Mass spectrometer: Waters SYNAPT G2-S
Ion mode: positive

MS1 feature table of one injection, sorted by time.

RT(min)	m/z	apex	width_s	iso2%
12.17	374.318	5.2e2	4	-
12.20	111.091	4.4e2	2	-
12.20	447.252	6.2e2	3	-
12.27	446.267	3.3e2	7	-
12.29	158.012	3.8e2	2	-
12.30	291.137	3.4e2	7	-
12.33	491.278	5.4e2	2	-
12.34	491.274	4.3e2	5	-
12.41	140.002	6.1e2	1	-
12.41	374.316	5.6e2	4	-
12.46	171.149	3.4e2	2	-
12.46	111.092	3.9e2	2	-
12.47	491.276	5.1e2	1	-
12.51	447.251	5.9e2	5	-
12.51	491.281	3.9e2	2	-
12.57	171.149	3.7e2	3	-
12.65	158.012	3.3e2	6	-
12.69	111.092	4.0e2	3	-
12.69	491.278	4.4e2	5	-
12.70	291.137	3.8e2	5	-
12.72	139.123	3.6e2	2	-
12.86	170.130	4.3e2	1	-
12.92	491.275	4.2e2	1	-
12.93	158.012	3.6e2	2	-
12.94	491.278	3.9e2	3	-
13.00	140.002	6.2e2	1	-
13.01	446.268	3.2e2	4	-
13.04	291.136	3.4e2	3	-
13.09	446.266	3.2e2	2	-
13.10	447.251	6.1e2	3	-
13.15	158.012	4.5e2	2	-
13.15	111.092	3.2e2	2	-
13.19	291.137	3.4e2	2	-
13.20	491.278	5.4e2	3	-
13.23	167.154	3.4e2	2	-
13.26	374.317	5.5e2	6	-
13.30	447.249	4.2e2	2	-
13.30	111.092	3.8e2	7	-
13.33	374.317	5.0e2	8	-
13.38	447.255	4.1e2	1	-
13.41	446.269	3.4e2	2	-
13.44	140.002	5.1e2	7	-
13.48	447.252	5.6e2	6	-
13.51	111.092	3.4e2	4	-
13.53	491.281	3.6e2	1	-
13.57	491.277	5.1e2	4	-
13.59	446.266	3.3e2	2	-
13.64	158.012	3.9e2	7	-
13.65	374.316	4.4e2	5	-
13.70	140.002	4.4e2	4	-
13.73	158.997	7.1e2	7	-
13.79	446.265	4.9e2	1	-
13.81	291.137	3.7e2	4	-
13.81	140.002	5.0e2	1	-
13.83	111.092	3.4e2	5	-
13.83	446.268	3.6e2	5	-
13.85	171.149	3.5e2	2	-
13.86	140.002	3.5e2	1	-
13.92	111.091	3.3e2	4	-
13.98	170.129	4.2e2	1	-
14.04	140.002	5.5e2	3	-
14.05	291.136	3.3e2	3	-
14.08	170.128	3.8e2	4	-
14.10	331.215	3.4e2	1	-
14.11	446.266	4.3e2	4	-
14.15	291.137	4.3e2	3	-
14.18	240.231	3.2e2	1	-
14.20	447.254	3.6e2	3	-
14.21	158.012	4.7e2	1	-
14.21	447.251	6.5e2	5	-
14.22	374.322	3.7e2	2	-
14.25	140.002	5.5e2	2	-
14.30	140.002	4.8e2	2	-
14.31	291.137	3.4e2	2	-
14.31	491.276	4.1e2	1	-
14.33	140.002	5.4e2	6	-
14.43	170.129	4.3e2	5	-
14.44	240.232	3.3e2	1	-
14.46	111.092	4.4e2	4	-
14.49	374.316	4.2e2	1	-
14.52	447.256	4.3e2	2	-
14.54	491.278	4.4e2	4	-
14.62	158.013	3.2e2	2	-
14.65	374.316	4.2e2	7	-
14.66	446.267	4.4e2	3	-
14.66	139.123	3.3e2	1	-
14.72	171.150	3.2e2	1	-
14.77	291.136	3.2e2	3	-
14.77	240.231	3.3e2	3	-
14.81	158.012	4.0e2	3	-
14.82	170.130	4.0e2	1	-
14.85	140.002	5.9e2	1	-
14.88	446.268	3.6e2	2	-
14.97	446.267	3.7e2	5	-
14.97	139.123	3.6e2	1	-
15.03	291.137	3.6e2	2	-
15.05	167.154	3.8e2	1	-
15.06	170.129	4.1e2	2	-
15.07	158.012	3.5e2	7	-
15.09	111.092	3.8e2	2	-
15.11	140.003	4.7e2	2	-
15.12	167.154	3.4e2	1	-
15.12	446.267	4.7e2	1	-
15.13	491.278	4.3e2	6	-
15.26	171.150	3.2e2	1	-
15.27	447.252	5.1e2	4	-
15.38	158.996	6.2e2	15	-
15.39	140.002	5.6e2	3	-
15.39	111.092	3.5e2	2	-
15.42	158.012	4.0e2	2	-
15.47	291.137	4.2e2	5	-
15.47	374.318	4.2e2	1	-
15.51	446.270	3.2e2	1	-
15.53	447.252	5.3e2	2	-
15.56	374.315	3.5e2	4	-
15.58	491.280	3.9e2	2	-
15.58	446.265	3.2e2	1	-
15.60	491.277	4.8e2	4	-
15.61	158.012	4.1e2	1	-
15.69	491.278	4.6e2	5	-
15.69	170.128	3.4e2	5	-
15.72	158.013	4.1e2	3	-
15.80	447.251	5.7e2	2	-
15.80	491.280	4.5e2	2	-
15.80	374.317	3.7e2	10	-
15.80	291.137	3.5e2	3	-
15.82	331.213	3.3e2	3	-
15.82	170.128	3.2e2	6	-
15.85	491.277	4.8e2	5	-
15.86	158.013	3.7e2	2	-
15.95	158.012	3.6e2	2	-
16.03	447.251	6.2e2	4	-
16.04	317.251	3.4e2	2	-
16.07	446.267	4.1e2	2	-
16.07	316.248	1.7e3	14	-
16.10	167.154	3.5e2	3	-
16.14	158.013	3.2e2	4	-
16.15	491.281	3.3e2	2	-
16.19	140.002	5.2e2	4	-
16.19	491.277	4.0e2	8	-
16.19	170.129	3.2e2	3	-
16.23	139.123	3.2e2	1	-
16.26	170.129	3.3e2	3	-
16.28	291.137	3.2e2	9	-
16.29	167.154	3.4e2	5	-
16.35	158.014	4.0e2	1	-
16.37	447.253	6.8e2	5	-
16.40	446.266	3.4e2	2	-
16.40	171.148	3.4e2	2	-
16.41	170.128	3.8e2	4	-
16.46	111.092	4.4e2	4	-
16.49	301.284	4.0e2	1	-
16.53	491.274	3.8e2	3	-
16.61	158.012	3.4e2	1	-
16.62	167.154	3.6e2	2	-
16.64	158.012	4.1e2	5	-
16.64	446.268	3.2e2	1	-
16.69	491.278	4.8e2	2	-
16.71	140.002	5.5e2	7	-
16.72	111.092	4.5e2	1	-
16.76	446.267	3.8e2	3	-
16.79	158.013	3.2e2	4	-
16.83	170.129	3.6e2	1	-
16.86	167.153	3.3e2	1	-
16.90	447.252	5.2e2	11	-
16.90	446.269	3.1e2	3	-
16.95	158.012	3.7e2	5	-
16.95	491.274	6.4e2	1	-
16.96	291.136	3.3e2	3	-
17.05	111.092	3.7e2	3	-
17.06	491.276	5.0e2	3	-
17.06	140.002	4.1e2	3	-
17.15	491.276	4.7e2	8	-
17.23	447.251	4.9e2	8	-
17.25	373.314	1.2e3	14	-
17.31	291.139	3.5e2	1	-
17.31	111.092	4.1e2	1	-
17.32	140.002	6.5e2	4	-
17.34	373.314	1.3e3	24	-
17.34	446.269	3.4e2	2	-
17.37	111.092	3.8e2	3	-
17.37	447.250	5.2e2	1	-
17.38	170.128	3.8e2	4	-
17.40	291.138	4.0e2	1	-
17.46	158.012	3.9e2	4	-
17.49	111.092	3.6e2	2	-
17.57	140.002	5.7e2	4	-
17.61	491.277	5.3e2	4	-
17.61	291.136	3.4e2	3	-
17.62	446.267	3.9e2	7	-
17.73	140.002	4.8e2	8	-
17.78	158.012	3.3e2	2	-
17.84	167.154	4.4e2	1	-
17.85	111.092	3.8e2	2	-
17.91	446.267	3.6e2	1	-
17.92	447.255	4.5e2	2	-
17.93	140.002	4.8e2	5	-
17.96	491.277	5.5e2	5	-
17.98	111.092	3.5e2	7	-
18.04	447.252	5.5e2	7	-
